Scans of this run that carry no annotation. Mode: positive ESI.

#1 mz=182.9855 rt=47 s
m/z 159.9676:999  141.9599:313  97.9671:218  136.0736:124  143.9533:39.

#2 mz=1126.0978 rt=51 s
m/z 205.0983:999  188.0722:559  922.0193:356  189.0737:134  206.1008:122  159.0919:46  923.0211:42  789.9946:40  856.6591:33.

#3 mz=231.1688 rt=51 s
m/z 152.1055:999  187.1367:735  189.1161:194.

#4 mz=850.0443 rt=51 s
m/z 808.0002:999  850.0403:414  808.9958:194  675.9849:113  451.9571:91  431.9458:79  436.9399:61  263.1558:48  320.9266:48  221.9492:47  299.9299:46  492.0338:43  628.0110:41  810.0030:41  205.0992:39  317.1745:39  388.9985:39  523.9547:37  432.9435:35  563.9844:35  358.9461:34  461.9951:34  297.9358:34  411.9504:32  288.0087:31  245.9354:30.

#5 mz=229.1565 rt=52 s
m/z 229.1562:999  183.1169:548  184.1430:112  211.1398:112  84.0456:110  118.0893:95  111.1130:88  184.1169:78  206.0603:68  116.0722:40  185.1599:38  114.9747:30.

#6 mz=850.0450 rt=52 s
m/z 808.0062:999  850.0493:523  808.9963:158  675.9874:136  471.9533:71  635.9701:71  248.9185:60  431.9401:59  451.9597:59  543.9600:45  412.0231:43  225.9294:41  319.9331:40  245.9315:39  366.9888:39  254.9705:38  676.9750:38  810.0041:37  267.9905:36  523.9438:35  656.0100:35  258.9558:34  607.0795:34  230.9280:32  626.0679:31  249.9039:31  321.9234:31  696.9620:31.

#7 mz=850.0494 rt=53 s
m/z 808.0007:999  850.0562:424  809.0028:260  675.9717:104  248.9154:84  543.9813:80  695.9811:78  227.9273:73  655.9789:65  391.9252:52  635.9758:48  225.0774:46  368.9766:42  371.0324:41  439.9997:41  563.9692:40  227.0812:40  246.9203:40  410.9747:37  238.9296:37  228.9314:35  277.9513:35  373.8862:35  471.9589:35  327.9764:34  431.9440:34  680.9517:34  592.0264:33.

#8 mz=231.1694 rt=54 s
m/z 231.1664:999  188.9589:163  215.1385:113  117.0703:108  213.1545:90.

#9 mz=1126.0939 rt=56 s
m/z 205.0977:999  188.0704:400  922.0138:334  206.0996:96  923.0157:76  203.1387:43  677.9843:40  189.0753:34  790.0038:31.

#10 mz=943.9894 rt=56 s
m/z 943.9954:999  291.0453:83  528.9792:82  360.0311:72  386.9195:71  325.2341:68  409.9071:68  658.9922:68  453.9806:67  683.1753:61  747.0900:61  737.1483:57  290.7950:52  694.8656:52  717.9845:45  863.0207:41  662.7700:40  533.9927:37  584.1040:35  703.0833:35  481.1978:28  419.8923:25  920.6125:25  942.2891:21.

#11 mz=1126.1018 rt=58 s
m/z 205.0974:999  188.0713:368  922.0117:161  206.0998:110  189.0736:59  923.0194:32.

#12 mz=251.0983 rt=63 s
m/z 251.0967:999  157.1070:240  166.0924:190  242.0159:175.

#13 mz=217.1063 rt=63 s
m/z 217.1066:999  193.9511:106  161.0484:59  95.0814:31.

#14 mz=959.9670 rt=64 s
m/z 959.9601:999  957.9918:433  545.0782:198  599.9592:190  419.1148:165  365.1115:160  551.3157:160  234.9437:154  633.0112:146  397.1640:135  922.0869:133  610.0628:130  496.0080:122  333.9099:119  642.2828:116  565.9648:103  693.9359:103  261.1456:100  713.9420:100  713.9844:97  872.9861:95  723.9476:89  523.1676:87  175.1221:84  952.4214:81  691.2173:76  777.7333:73  439.9993:70.

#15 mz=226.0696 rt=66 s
m/z 184.1305:999  167.1042:942  207.1398:760  209.1181:746  181.0926:689  120.0601:605  159.0822:493  168.0704:338  204.1962:281.

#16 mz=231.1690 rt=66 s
m/z 231.1674:999  86.0981:286  185.0494:162  157.0940:125  213.0699:119  212.1648:106  118.0673:84  212.1056:83  119.0901:81  116.0655:73  203.0364:73  205.1245:68.

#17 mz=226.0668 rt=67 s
m/z 226.0675:999  199.1763:169  105.9312:159  123.1167:155  128.9471:131  131.9481:128  203.0194:109  209.1785:95  133.0319:81  167.1153:71  185.0386:64  209.1518:45.

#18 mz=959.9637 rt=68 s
m/z 959.9520:999  958.0047:444  236.9671:268  825.9695:230  619.1208:214  428.1317:198  313.1448:191  798.7479:182  325.1989:163  430.9762:153  492.1552:150  566.9594:131  579.8757:128  244.1079:115  684.9159:112  693.9586:109  712.9736:102  753.1668:102  598.2582:96  808.1113:83  870.0347:80  291.9315:57  682.4683:57  782.9758:57  639.0552:48  361.0544:35.

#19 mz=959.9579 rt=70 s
m/z 959.9701:999  375.1349:253  270.1179:237  287.9804:234  957.9689:231  563.1116:212  805.9322:196  213.1060:190  958.0118:187  825.9953:161  408.9585:149  462.9795:136  940.9611:130  478.7934:117  902.0078:114  719.2205:101  803.9338:95  920.0321:92  657.9779:89  732.1155:82  958.0932:82  501.1516:73  628.0041:73  285.9667:47  853.9525:41.

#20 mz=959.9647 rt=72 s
m/z 959.9722:999  958.0030:370  720.6370:186  569.9772:172  255.0745:154  465.0057:154  251.1020:149  299.9847:149  396.1003:140  756.0149:137  375.9234:128  353.9184:125  345.0521:114  888.0181:114  836.9857:111  708.3300:108  902.9716:105  581.9221:87  381.1962:84  885.1660:84  239.0326:76  751.9292:67  713.9620:35  339.3029:32.

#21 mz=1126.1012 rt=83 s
m/z 205.0967:999  188.0698:580  922.0106:319  206.1024:95  923.0068:86  189.0737:72.

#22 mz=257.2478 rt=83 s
m/z 257.2506:999  168.1494:275  219.1878:253  212.1110:249  238.2326:245  221.2227:241  181.0883:204  120.0806:181  127.0423:155  219.2105:136.

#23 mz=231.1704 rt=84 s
m/z 118.0838:999  86.0976:856  186.1658:785  97.0662:771  194.0234:771  213.9824:714  119.0859:699  161.1381:656  185.1647:585  184.1130:571.

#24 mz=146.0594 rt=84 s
m/z 146.0581:999  118.0637:301  113.3629:50.

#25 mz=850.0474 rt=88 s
m/z 807.9981:999  850.0460:366  808.9912:227  675.9799:186  451.9559:80  543.9503:67  563.9598:67  245.9423:67  299.9272:50  319.9342:49  471.9669:47  237.9505:45  359.9478:42  458.1018:42  523.9622:42  695.9756:42  412.9868:40  479.9907:39  678.1515:38  514.9872:37  635.9838:36  473.9673:34  676.9780:34  365.1211:33  450.0681:33  236.9535:32  346.9845:32  362.1878:32.

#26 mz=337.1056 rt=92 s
m/z 337.1089:999  187.1263:112  215.0211:112  245.0781:107  331.2167:96  177.1049:88  333.2249:87  335.1761:77  335.1177:76  335.2542:65  187.1632:63  320.0707:63  335.0725:57  335.1976:57  277.2101:41  151.9510:33.

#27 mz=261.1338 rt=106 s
m/z 244.1579:999  170.0665:974  242.1187:799  137.0962:699  203.0238:625  244.0737:612  201.1295:537  192.9962:500  243.2467:187  220.0702:162.

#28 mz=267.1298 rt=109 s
m/z 233.2263:999  134.0935:874  251.2375:827  233.1532:811  163.0584:718  111.1114:702  242.1503:687  129.0538:671  265.1138:671.

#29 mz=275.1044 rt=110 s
m/z 188.1232:999  159.0905:811  205.0919:799  202.0854:740  215.1341:588  165.9616:540  231.0916:517  232.0830:517  246.1471:458  268.1978:376  202.1763:364  163.0029:317  185.0455:317  257.2134:247.

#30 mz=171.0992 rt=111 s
m/z 171.0972:999  153.0922:241  115.9885:235  153.0499:148  154.0953:129  164.9847:87.

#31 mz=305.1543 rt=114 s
m/z 137.0636:999  177.0788:559  149.1057:492  200.1593:455  187.1030:448  239.0814:440  183.1115:380  169.0666:365  303.1949:343  253.1578:335  274.1173:298  303.1677:298  243.1212:276  230.1372:224  288.1588:216  227.0295:164.

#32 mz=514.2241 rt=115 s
m/z 148.0583:999  183.1085:539  235.0876:419  221.0976:345  84.0466:337  170.0509:329  313.1331:308  505.2140:304  223.1056:300  474.2632:292  286.0198:288  86.0349:275  199.0634:275  363.1520:263  492.1942:243  239.1208:234  432.6822:234  235.1134:230  453.2909:226  383.1933:218  130.0512:214  251.2354:214  211.1031:210  268.1158:201  508.2523:201  376.1663:189  465.2234:185  292.0860:181.

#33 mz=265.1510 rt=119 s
m/z 265.1547:999  97.1039:282  219.1510:263  120.0788:250  245.1711:187  259.1255:171  250.1418:165  127.0739:159  231.1305:140  121.0833:114  220.0726:111.

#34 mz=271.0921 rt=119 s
m/z 229.0776:999  244.1313:254  159.0832:218  219.2047:190  218.9534:184  237.2200:154  226.1096:145  107.0484:142  139.0844:142  264.1345:142  163.1141:134  183.0853:134  152.1147:131  211.0479:131  199.0945:128  207.2102:128  230.0781:75  101.0641:64  177.1575:50  258.1979:50.

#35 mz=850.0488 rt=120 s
m/z 808.0051:999  850.0464:385  809.0057:339  675.9889:112  543.9652:101  563.9692:65  245.9378:60  583.9800:57  299.9260:50  456.4800:42  276.1024:41  296.1140:41  431.9534:39  810.0461:39  423.0510:38  275.9582:34  429.9644:34  307.9752:33  523.9872:32  655.9852:31.

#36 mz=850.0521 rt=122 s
m/z 808.0028:999  850.0422:441  808.9940:151  675.9733:136  245.9405:82  194.1188:63  227.9302:56  563.9808:53  695.9758:47  359.9459:45  391.9435:45  193.9999:44  305.0833:43  328.9940:42  379.9461:40  265.1618:37  269.9347:37  693.9897:37  788.2231:37  347.0892:36  718.3613:36  566.9576:34  656.9944:34  371.2271:34  452.9321:33  523.9640:33  423.0656:32  257.9703:31.

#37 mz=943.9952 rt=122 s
m/z 943.9966:999  859.3734:106  501.1962:81  547.1445:67  839.7770:64  679.1770:61  315.0981:59  432.0278:59  397.0884:53  663.1203:51  601.1744:49  519.2234:48  851.3546:48  455.1614:46  809.0685:42  469.0206:40  881.9968:37  369.1203:34  446.0214:27  501.1594:22  694.1862:13.

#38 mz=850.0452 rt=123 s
m/z 808.0026:999  850.0490:383  809.0208:206  288.0052:78  319.9437:75  675.9817:67  564.9751:59  299.9323:56  431.9559:56  432.9523:43  655.9810:43  695.9940:43  348.9763:42  245.9350:41  403.9508:40  543.9783:39  264.0859:37  339.9558:36  451.9522:36  228.9705:35  729.0817:34  563.9824:33  299.0015:30.

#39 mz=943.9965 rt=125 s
m/z 943.9946:999  454.2141:139  176.0979:131  683.2533:110  224.0914:104  251.1145:102  375.1992:102  456.2075:102  501.1481:102  922.9822:102  387.1609:100  902.0261:97  556.0021:95  741.3867:93  491.2289:90  573.1442:86  259.1421:82  616.2595:80  683.1085:80  339.1164:79  459.9587:79  647.0778:75  492.9232:73  451.9594:68  790.1332:66  801.1909:66  645.0668:64  756.2188:62.

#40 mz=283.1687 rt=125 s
m/z 133.0900:999  123.1161:956  281.1536:806  281.1956:763  263.2388:741  227.1971:709  246.2370:698  213.2027:666  183.0939:591  196.1358:569  265.1370:569  85.0968:537  149.1363:494  237.2219:451  247.1085:440  199.1680:430  134.0892:398  248.2451:398  217.0128:387  233.9910:387  243.2343:354  225.2224:322  248.1285:290  247.2778:226  99.0415:204.

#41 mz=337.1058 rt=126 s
m/z 337.1014:999  189.0692:230  311.1845:184  190.0774:178  335.0916:171  136.0787:151  171.1463:143  335.1614:125  197.0747:121  329.2372:112  335.2225:105  239.1597:103  299.1149:103  277.1210:101  101.0654:99  175.0691:99  253.1178:97  120.0826:92  335.1340:81  319.1363:77  172.1342:66.

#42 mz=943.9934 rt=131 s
m/z 943.9870:999  175.1247:159  433.1176:134  441.9700:129  455.1123:129  862.3851:120  368.1319:113  401.3068:104  464.7676:104  339.0868:101  437.2311:101  685.1495:94  251.1172:90  451.2437:85  654.2854:83  386.9750:76  464.1315:76  680.2444:76  390.9850:69  797.2275:69  941.9951:62  727.0651:60  780.3012:60.

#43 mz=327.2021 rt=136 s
m/z 133.0868:999  89.0598:727  325.1677:477  239.1449:427  194.1011:358  197.1253:321  136.0750:312  249.1743:288  129.0982:279  285.1695:279  107.0484:263  185.1646:259  234.1460:247  218.0825:234  177.1121:218  310.1631:218  156.0726:206  265.1513:206  305.0255:206  230.1575:201  177.1636:197  229.1108:189  253.0829:177  188.0689:173  212.0903:164  325.2210:164  267.2685:156  186.0525:152.

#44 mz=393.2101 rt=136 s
m/z 393.2056:999  215.1462:135  187.1417:130  148.0661:89  120.0796:88  214.1620:82  272.1528:82  326.2087:82  257.0999:81  206.0938:79  278.1525:79  155.0248:74  209.0898:73  263.1408:72  280.0893:72  170.0546:70  194.0932:67  137.0570:66  351.0824:66  391.1902:66  294.1813:63  321.0959:63  308.1344:62  340.0975:61  359.2155:61  229.1223:56  231.1030:56  261.0950:56.

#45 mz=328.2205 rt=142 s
m/z 328.2209:999  136.0724:538  197.1283:357  169.1318:343  213.1519:278  229.1549:254  296.0875:210  312.1275:202  166.0828:178  176.0781:163  223.1086:152  311.1561:150  238.1183:142  189.0973:139  269.1479:139  317.1981:134  211.0828:131  174.0468:126  299.0829:126  84.0467:123  212.0008:102  244.1015:102  85.0356:97  269.1248:94  290.1382:94  185.1668:89  154.9085:66  270.1497:45.

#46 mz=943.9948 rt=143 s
m/z 943.9952:999  403.7161:137  547.2633:121  413.2275:118  388.1888:114  385.2241:105  165.0514:100  275.0934:91  726.7162:89  887.8889:89  665.0137:85  484.2011:84  176.0902:82  459.1387:82  521.3047:82  690.2621:82  607.3849:80  394.1308:78  409.0918:78  201.0007:73  823.1464:73  606.2272:71  553.0547:69  483.1552:64  503.2143:64  398.1618:61  369.1373:59  698.2499:59.

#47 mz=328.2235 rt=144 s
m/z 328.2209:999  197.1279:415  136.0725:240  231.1699:201  269.1367:198  285.2754:198  237.0909:189  156.0869:168  213.1522:168  195.0962:163  177.1172:154  185.0983:154  205.0971:152  170.1325:140  291.1885:131  148.0431:126  215.1403:126  118.0866:119  229.1472:117  312.1723:117  169.1431:112  271.1105:110  192.0229:107  247.1389:103  164.0086:100  252.1819:96  235.1123:91  283.1700:86.

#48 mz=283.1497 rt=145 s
m/z 283.1522:999  248.1533:222  247.2412:217  99.0797:200  178.0701:197  111.1113:195  281.1329:190  246.2287:175  109.0991:158  200.1717:153  125.1304:148  95.0839:143  261.2397:141  223.0916:126  265.2534:126  157.1004:121  126.0917:116  195.0755:113  265.1393:89  223.2050:76  243.2390:59  206.1888:49.

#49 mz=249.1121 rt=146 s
m/z 188.0820:999  242.2055:985  156.0748:957  204.0836:929  187.0724:791  209.0850:777  147.0828:721  232.1075:721  173.0320:680  203.0680:666  234.0891:666  154.0413:596  239.9414:444.

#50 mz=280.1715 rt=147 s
m/z 120.0798:999  280.1691:340  233.1662:302  86.0980:269  142.0740:225  221.1126:217  212.0206:203  125.0661:192  103.0504:189  167.0981:162  166.0860:151  204.0502:148  278.1853:145  173.1031:132  234.1635:115  262.1458:91.

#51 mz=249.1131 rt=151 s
m/z 249.1145:999  191.1044:137  187.0740:124  203.0358:101  95.0809:92  145.0109:92  220.0576:92  115.0362:91  237.0260:85  138.0541:75  160.1345:75  183.1126:71  184.0012:60.

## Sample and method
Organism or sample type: Homo sapiens
Instrument: maXis
Preparation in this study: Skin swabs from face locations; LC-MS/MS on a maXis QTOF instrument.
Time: day 14, 0 hours after use
Material: facial skin swab
Treatment: Colgate facial cleanser
Title: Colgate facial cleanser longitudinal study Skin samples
